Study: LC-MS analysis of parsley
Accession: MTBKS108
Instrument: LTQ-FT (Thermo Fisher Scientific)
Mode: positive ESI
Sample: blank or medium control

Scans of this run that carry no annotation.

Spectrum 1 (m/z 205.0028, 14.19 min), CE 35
<mz>187.135 176.952 172.957 164.031 163.119 161.117 158.805 151.077 149.018 86.926</mz>
<ab>100 29 69 16 14 11 34 15 54 20</ab>

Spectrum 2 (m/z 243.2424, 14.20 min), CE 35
<mz>227.104 225.156 215.209 207.250 201.979 201.187 198.205 171.173 168.982 135.126</mz>
<ab>14 100 7 7 14 5 78 7 7 6</ab>

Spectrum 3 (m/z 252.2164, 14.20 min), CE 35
<mz>235.101 234.112 223.810 219.962 211.034 209.167 207.084 192.084 150.978 129.077</mz>
<ab>6 12 3 5 16 2 100 3 9 3</ab>

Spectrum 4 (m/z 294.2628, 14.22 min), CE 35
<mz>276.193 252.885 249.006</mz>
<ab>2 4 100</ab>

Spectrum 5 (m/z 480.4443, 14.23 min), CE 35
<mz>464.888 462.991 461.956 461.301 434.795 433.847 419.938 333.262 267.990 210.014</mz>
<ab>37 97 100 22 36 51 32 34 88 53</ab>

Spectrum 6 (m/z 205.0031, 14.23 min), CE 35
<mz>187.093 172.832 163.987 161.020 158.991 148.924 135.105 123.118 94.869 86.903</mz>
<ab>94 100 26 28 67 65 9 7 10 19</ab>

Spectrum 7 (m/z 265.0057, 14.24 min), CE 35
<mz>247.135 237.177 220.897 208.928 205.146 204.124 190.994 177.196 135.017 99.922</mz>
<ab>100 19 57 25 19 14 39 16 19 60</ab>

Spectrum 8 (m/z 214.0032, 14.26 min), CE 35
<mz>195.942 195.107 177.044 172.901 168.068 157.839 140.908 102.059 97.004 88.018</mz>
<ab>5 9 3 100 2 13 2 3 2 3</ab>

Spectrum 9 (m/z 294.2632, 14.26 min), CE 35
<mz>276.127 249.055</mz>
<ab>5 100</ab>

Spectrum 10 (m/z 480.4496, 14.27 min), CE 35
<mz>461.740 444.010 438.744 436.955 435.023 415.720 399.117 390.756 383.436 382.061</mz>
<ab>67 58 48 35 25 100 23 30 69 40</ab>

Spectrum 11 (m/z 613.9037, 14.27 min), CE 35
<mz>597.407 573.924 345.082 268.182</mz>
<ab>62 74 44 100</ab>

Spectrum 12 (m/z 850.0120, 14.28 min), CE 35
<mz>831.412 728.446</mz>
<ab>100 51</ab>

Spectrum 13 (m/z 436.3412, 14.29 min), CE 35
<mz>391.106 390.441 279.184 148.880</mz>
<ab>100 15 3 5</ab>

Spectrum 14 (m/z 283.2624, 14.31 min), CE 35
<mz>266.964 265.234 251.207 247.206 241.160 163.142 149.094 135.112 108.958 95.039</mz>
<ab>9 100 7 44 12 8 15 21 15 20</ab>

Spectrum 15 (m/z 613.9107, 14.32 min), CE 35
<mz>597.960 595.875 572.869 567.313 498.066 358.292 357.111</mz>
<ab>15 100 22 35 11 40 26</ab>

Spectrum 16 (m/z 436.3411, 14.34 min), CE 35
<mz>391.032 278.987 148.916</mz>
<ab>100 2 3</ab>

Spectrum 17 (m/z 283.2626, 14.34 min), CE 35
<mz>265.221 247.283 241.133 191.182 163.106 151.053 149.107 135.122 109.051 95.044</mz>
<ab>100 42 11 10 10 9 13 24 22 15</ab>

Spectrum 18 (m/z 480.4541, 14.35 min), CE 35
<mz>462.164 448.002 444.298 434.151 422.034 419.652 416.987 406.655 366.790 343.993</mz>
<ab>54 56 75 100 57 60 87 49 50 62</ab>

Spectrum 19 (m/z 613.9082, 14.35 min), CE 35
<mz>577.596 572.605 533.611</mz>
<ab>76 100 54</ab>

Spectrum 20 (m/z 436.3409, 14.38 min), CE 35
<mz>390.967 278.873 260.262</mz>
<ab>100 2 3</ab>

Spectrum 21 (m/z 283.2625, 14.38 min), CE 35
<mz>265.220 247.283 241.158 213.182 191.102 149.081 137.108 135.086 108.939 94.978</mz>
<ab>100 48 15 10 11 13 12 22 18 30</ab>

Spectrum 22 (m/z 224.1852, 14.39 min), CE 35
<mz>208.107 207.060 205.808 200.914 182.859 180.146 178.093</mz>
<ab>19 100 11 4 62 2 6</ab>

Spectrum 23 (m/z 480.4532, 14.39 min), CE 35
<mz>463.867 461.480 447.241 445.224 435.135 432.934 395.367 224.130</mz>
<ab>44 100 23 63 12 15 36 18</ab>

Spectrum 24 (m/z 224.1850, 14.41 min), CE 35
<mz>208.085 207.018 205.939 182.917 177.891 177.138</mz>
<ab>14 100 11 63 6 2</ab>

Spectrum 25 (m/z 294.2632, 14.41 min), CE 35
<mz>275.948 249.031 173.061</mz>
<ab>5 100 6</ab>

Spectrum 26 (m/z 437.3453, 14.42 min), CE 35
<mz>419.845 419.021 409.146 391.891 347.926 279.932 278.864</mz>
<ab>3 4 2 100 2 2 2</ab>

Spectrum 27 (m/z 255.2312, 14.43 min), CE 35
<mz>237.211 219.232 199.140 195.046 171.160 163.096 156.087 149.111 130.124 81.077</mz>
<ab>100 31 5 8 7 7 6 8 35 8</ab>

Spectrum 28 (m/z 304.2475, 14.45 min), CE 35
<mz>286.893 286.168 280.821 276.110 271.976 262.795 248.175 245.048 232.756 199.212</mz>
<ab>100 51 5 3 5 19 3 4 3 11</ab>

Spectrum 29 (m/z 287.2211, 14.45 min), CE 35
<mz>270.336 269.222 246.006 224.983 223.087 203.083 187.104 174.904 111.014 98.942</mz>
<ab>37 100 18 54 39 17 17 67 17 20</ab>

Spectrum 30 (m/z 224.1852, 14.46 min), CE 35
<mz>208.095 207.087 205.885 200.890 182.913 178.015 177.009 154.044</mz>
<ab>12 100 9 2 54 6 2 2</ab>

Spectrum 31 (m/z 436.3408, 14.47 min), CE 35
<mz>418.987 392.126 390.921 381.343</mz>
<ab>8 100 18 2</ab>

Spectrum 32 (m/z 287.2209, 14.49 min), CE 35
<mz>270.103 269.218 259.326 245.745 231.094 225.112 187.015 175.116 160.918 125.089</mz>
<ab>16 100 14 21 19 14 20 29 20 17</ab>

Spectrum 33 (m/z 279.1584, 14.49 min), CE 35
<mz>261.018 251.004 237.970 237.290 235.148 204.825 166.944 149.002</mz>
<ab>6 2 2 2 3 100 6 31</ab>

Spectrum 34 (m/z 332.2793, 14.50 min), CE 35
<mz>313.690 299.862 287.267 272.294 268.898 256.069 253.034 229.760 226.878 181.125</mz>
<ab>89 34 91 22 41 100 37 23 41 23</ab>

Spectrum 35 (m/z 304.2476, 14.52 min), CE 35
<mz>286.885 286.087 280.996 262.876 258.202 211.959 199.085</mz>
<ab>100 23 3 7 2 2 13</ab>

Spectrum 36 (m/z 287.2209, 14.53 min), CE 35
<mz>270.930 270.144 269.205 224.946 223.078 202.949 199.133 177.121 174.898 124.841</mz>
<ab>30 23 100 66 58 21 43 28 44 32</ab>

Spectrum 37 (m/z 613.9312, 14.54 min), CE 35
<mz>532.625 479.907 355.716</mz>
<ab>100 65 32</ab>

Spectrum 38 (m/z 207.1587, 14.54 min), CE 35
<mz>193.061 191.049 189.138 177.044 150.931 145.046 133.054 88.998</mz>
<ab>2 2 11 5 100 34 46 26</ab>

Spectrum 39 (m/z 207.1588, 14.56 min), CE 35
<mz>190.962 189.085 177.018 160.941 150.996 145.042 132.943 119.021 107.000 88.999</mz>
<ab>3 15 6 3 100 32 52 3 3 24</ab>

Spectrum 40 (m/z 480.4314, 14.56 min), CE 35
<mz>462.483 447.402 443.852 435.254 433.899 407.798 379.929</mz>
<ab>100 16 34 84 32 11 13</ab>

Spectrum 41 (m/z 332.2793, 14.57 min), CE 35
<mz>315.029 314.311 299.923 296.929 290.915 287.309 273.009 255.971 241.952 148.132</mz>
<ab>71 100 41 43 65 27 46 46 32 34</ab>

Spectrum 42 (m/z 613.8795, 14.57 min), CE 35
<mz>595.737 568.153 454.577</mz>
<ab>100 32 75</ab>

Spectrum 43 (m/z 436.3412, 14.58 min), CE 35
<mz>419.068 404.745 402.029 395.854 392.238 347.327 293.189 289.189 279.927</mz>
<ab>19 8 3 8 100 8 2 2 4</ab>

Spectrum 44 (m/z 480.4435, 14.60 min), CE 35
<mz>463.233 462.014 455.863 439.181 437.401 387.942 255.143</mz>
<ab>40 17 30 100 10 27 13</ab>

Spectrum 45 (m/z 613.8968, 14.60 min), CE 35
<mz>597.366 595.581 530.184 517.149</mz>
<ab>62 100 22 38</ab>

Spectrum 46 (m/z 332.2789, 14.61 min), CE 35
<mz>317.120 303.248 297.016 290.992 287.110 269.079 263.112 255.943 254.065 141.117</mz>
<ab>42 46 81 69 100 93 56 38 31 81</ab>

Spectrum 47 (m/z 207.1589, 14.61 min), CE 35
<mz>189.096 177.057 162.963 151.009 149.087 144.980 133.010 107.048 89.001</mz>
<ab>9 5 2 100 2 31 48 3 23</ab>

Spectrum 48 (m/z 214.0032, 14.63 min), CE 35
<mz>197.200 195.977 195.044 185.235 172.898 167.970 158.084 101.897 88.054</mz>
<ab>4 14 13 2 100 2 20 5 3</ab>

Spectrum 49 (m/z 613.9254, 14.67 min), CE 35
<mz>595.846 578.218</mz>
<ab>100 71</ab>

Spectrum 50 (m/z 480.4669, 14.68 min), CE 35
<mz>468.862 463.009 443.751 439.775 418.047 398.783 387.787</mz>
<ab>16 100 58 43 22 11 11</ab>

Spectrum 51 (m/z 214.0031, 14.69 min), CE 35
<mz>197.055 196.084 182.152 177.165 172.914 157.986 131.118 120.902 101.914 87.923</mz>
<ab>4 14 3 4 100 28 3 2 4 6</ab>

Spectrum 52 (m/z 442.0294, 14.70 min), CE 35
<mz>425.012 413.798 406.495 400.884 385.758 368.805 367.126 296.356 272.138 269.274</mz>
<ab>22 22 22 100 24 100 57 26 22 34</ab>

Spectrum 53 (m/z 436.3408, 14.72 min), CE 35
<mz>417.973 391.062 390.374 149.041</mz>
<ab>3 100 10 2</ab>

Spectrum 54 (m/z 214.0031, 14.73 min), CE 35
<mz>197.131 196.111 195.117 186.031 177.158 172.851 157.993 141.068 130.921 80.943</mz>
<ab>5 17 12 3 3 100 28 2 2 3</ab>

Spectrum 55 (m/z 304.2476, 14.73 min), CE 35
<mz>287.743 287.023 281.974 277.240 272.946 263.896 258.815 243.990 243.269 224.867</mz>
<ab>100 95 8 12 10 70 25 6 6 6</ab>

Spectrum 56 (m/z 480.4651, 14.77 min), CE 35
<mz>463.091 462.430 438.493 435.437 390.061 351.117</mz>
<ab>38 100 26 32 14 42</ab>

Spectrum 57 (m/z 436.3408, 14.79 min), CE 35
<mz>391.141 390.412 278.850 149.031</mz>
<ab>100 15 6 3</ab>

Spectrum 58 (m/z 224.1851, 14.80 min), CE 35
<mz>208.119 207.061 205.922 182.941 178.080</mz>
<ab>18 100 9 55 3</ab>

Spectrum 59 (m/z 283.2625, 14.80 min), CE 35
<mz>267.056 265.273 247.273 241.214 149.085 135.061 121.075 108.928 97.025 95.033</mz>
<ab>9 100 42 7 13 21 12 14 8 13</ab>

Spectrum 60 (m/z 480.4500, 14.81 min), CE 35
<mz>465.050 462.892 448.011 438.985 435.305 405.034 400.798 373.156 266.985</mz>
<ab>17 100 22 9 24 13 20 11 20</ab>

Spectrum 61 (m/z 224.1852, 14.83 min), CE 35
<mz>208.075 207.085 205.861 200.854 182.941 177.995</mz>
<ab>12 100 10 3 52 5</ab>

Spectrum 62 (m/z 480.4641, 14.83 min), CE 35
<mz>462.980 457.258 447.849 439.029 417.499 367.788 322.817 320.743 199.830</mz>
<ab>41 35 35 100 45 87 58 16 31</ab>

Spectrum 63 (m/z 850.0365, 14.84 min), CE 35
<mz>807.279 792.804 792.117</mz>
<ab>40 93 100</ab>

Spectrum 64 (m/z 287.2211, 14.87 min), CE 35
<mz>274.977 270.069 269.228 227.059 224.949 199.173 188.974 174.972 131.015 124.834</mz>
<ab>20 65 100 21 64 25 24 58 15 33</ab>

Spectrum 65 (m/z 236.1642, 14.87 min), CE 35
<mz>221.121 166.068 151.054</mz>
<ab>3 100 8</ab>

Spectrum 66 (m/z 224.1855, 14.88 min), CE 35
<mz>209.921 208.035 207.018 205.895 201.016 182.847 178.030</mz>
<ab>3 16 100 14 2 42 5</ab>

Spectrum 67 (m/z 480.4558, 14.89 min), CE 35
<mz>465.323 462.988 462.026 443.822 438.983 434.914 434.084 420.013 413.173 196.221</mz>
<ab>26 97 18 100 34 42 24 85 18 33</ab>

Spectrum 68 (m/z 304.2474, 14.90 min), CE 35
<mz>286.856 286.137 262.908 199.085</mz>
<ab>100 21 6 10</ab>

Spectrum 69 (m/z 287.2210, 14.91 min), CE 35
<mz>271.028 270.063 269.076 231.263 225.070 222.934 199.019 176.932 175.003 162.986</mz>
<ab>28 38 100 19 37 38 44 18 61 22</ab>

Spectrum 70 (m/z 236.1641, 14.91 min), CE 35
<mz>221.039 165.991 151.078</mz>
<ab>3 100 9</ab>

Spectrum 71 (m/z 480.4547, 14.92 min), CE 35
<mz>464.029 462.089 460.034 449.791 434.892 410.199 391.894 376.198 212.770</mz>
<ab>21 100 48 36 27 21 27 25 19</ab>

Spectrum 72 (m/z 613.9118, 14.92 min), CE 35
<mz>598.383 597.522 584.456 570.431 515.943 498.446 373.171 358.243 305.148 211.013</mz>
<ab>21 100 47 22 27 21 21 16 28 25</ab>

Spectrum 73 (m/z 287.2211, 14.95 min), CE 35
<mz>270.178 269.017 255.060 246.072 224.972 223.141 199.173 174.909 160.977 148.904</mz>
<ab>34 100 22 22 21 30 35 31 20 20</ab>

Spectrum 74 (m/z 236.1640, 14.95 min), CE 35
<mz>221.180 166.017 151.071</mz>
<ab>3 100 9</ab>

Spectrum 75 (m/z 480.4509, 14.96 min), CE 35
<mz>461.781 460.891 445.708 443.790 439.190 435.747 392.236 385.142 339.272</mz>
<ab>76 49 100 25 51 36 40 44 34</ab>

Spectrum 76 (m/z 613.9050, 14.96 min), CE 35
<mz>595.721 572.752 384.166 357.040 355.910 303.057 281.049 269.015</mz>
<ab>100 28 52 38 50 22 24 22</ab>

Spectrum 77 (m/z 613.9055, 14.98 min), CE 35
<mz>597.420 595.872 585.500 570.660 567.756 550.320 358.114 356.135 281.031</mz>
<ab>79 31 51 37 21 35 100 21 84</ab>

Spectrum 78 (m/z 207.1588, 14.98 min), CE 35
<mz>192.999 189.131 178.842 177.062 160.968 151.042 145.096 133.056 106.918 88.952</mz>
<ab>2 10 4 6 3 100 28 52 2 22</ab>

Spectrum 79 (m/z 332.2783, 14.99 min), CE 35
<mz>315.033 313.936 303.145 300.216 292.036 291.044 289.059 286.134 251.095 170.982</mz>
<ab>48 100 6 5 8 14 7 5 7 8</ab>

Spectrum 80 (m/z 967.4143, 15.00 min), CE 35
<mz>918.924</mz>
<ab>100</ab>

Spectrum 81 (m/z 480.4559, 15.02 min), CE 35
<mz>463.368 461.794 452.309 448.043 440.050 438.922 434.920 433.892 384.730 297.079</mz>
<ab>44 100 40 23 75 23 27 76 46 55</ab>

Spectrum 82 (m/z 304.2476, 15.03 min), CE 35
<mz>288.133 286.848 284.868 281.905 269.286 263.965 261.226 259.056 253.018 198.801</mz>
<ab>100 91 7 14 18 68 9 88 6 13</ab>

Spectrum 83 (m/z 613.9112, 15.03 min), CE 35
<mz>581.411 579.967 577.474 566.247 557.452 555.851 553.144 525.389 359.241 355.356</mz>
<ab>64 42 52 67 100 54 70 30 48 28</ab>

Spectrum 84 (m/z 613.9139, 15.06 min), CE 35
<mz>595.833 594.922</mz>
<ab>100 87</ab>

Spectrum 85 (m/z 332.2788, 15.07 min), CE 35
<mz>313.844 299.806 297.298 290.772 286.876 271.704 269.042 268.215 254.076 197.078</mz>
<ab>100 6 9 33 13 19 6 18 7 6</ab>

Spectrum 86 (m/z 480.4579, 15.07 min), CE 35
<mz>464.862 462.986 462.131 435.165 433.698 389.053 380.121 329.662 324.846 244.827</mz>
<ab>31 67 100 25 49 23 51 31 57 21</ab>

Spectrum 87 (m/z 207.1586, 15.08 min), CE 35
<mz>191.048 189.178 176.951 160.918 150.988 145.028 135.093 133.033 89.022</mz>
<ab>2 11 8 4 100 34 2 42 25</ab>

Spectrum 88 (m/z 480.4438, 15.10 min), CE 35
<mz>463.040 462.066 438.928 430.884 374.177 259.058</mz>
<ab>69 84 100 27 51 65</ab>

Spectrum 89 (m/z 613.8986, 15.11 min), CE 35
<mz>597.870 595.791 581.354 535.121 525.388 358.002 296.915</mz>
<ab>90 40 100 35 46 30 30</ab>

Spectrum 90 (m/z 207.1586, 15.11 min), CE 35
<mz>190.949 189.018 177.000 151.010 144.981 132.982 123.022 106.994 100.871 88.967</mz>
<ab>3 12 11 100 34 55 3 3 3 23</ab>

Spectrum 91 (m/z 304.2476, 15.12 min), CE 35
<mz>295.775 287.959 287.146 277.043 272.849 264.071 259.180 249.227 243.203 169.027</mz>
<ab>9 100 87 12 25 52 24 6 7 6</ab>

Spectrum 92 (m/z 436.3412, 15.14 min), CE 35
<mz>391.155</mz>
<ab>100</ab>

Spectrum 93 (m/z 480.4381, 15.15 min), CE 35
<mz>470.774 464.084 463.079 462.313 449.029 433.944 413.115 371.109</mz>
<ab>59 58 100 29 34 31 78 79</ab>

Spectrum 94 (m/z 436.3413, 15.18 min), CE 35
<mz>401.220 391.017</mz>
<ab>2 100</ab>

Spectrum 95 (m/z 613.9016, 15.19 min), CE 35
<mz>561.025 555.811 515.983 417.981 359.094 357.440</mz>
<ab>74 48 51 47 55 100</ab>

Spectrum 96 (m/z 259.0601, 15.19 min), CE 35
<mz>240.952 229.157 227.020 217.846 203.059 201.159 193.178 185.040 177.047 175.107</mz>
<ab>100 9 16 89 22 10 10 36 11 8</ab>

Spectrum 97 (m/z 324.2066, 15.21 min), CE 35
<mz>279.030 268.152 212.119</mz>
<ab>5 100 4</ab>

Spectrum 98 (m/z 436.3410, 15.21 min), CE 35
<mz>418.012 390.995 148.934</mz>
<ab>4 100 4</ab>

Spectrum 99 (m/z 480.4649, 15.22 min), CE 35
<mz>459.875 444.750 443.918 438.902 405.936 395.373 393.266 367.894 302.008 265.078</mz>
<ab>66 16 57 100 28 28 48 47 22 22</ab>

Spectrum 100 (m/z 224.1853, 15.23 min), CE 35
<mz>208.113 207.108 205.900 182.913 177.975</mz>
<ab>19 100 17 48 6</ab>
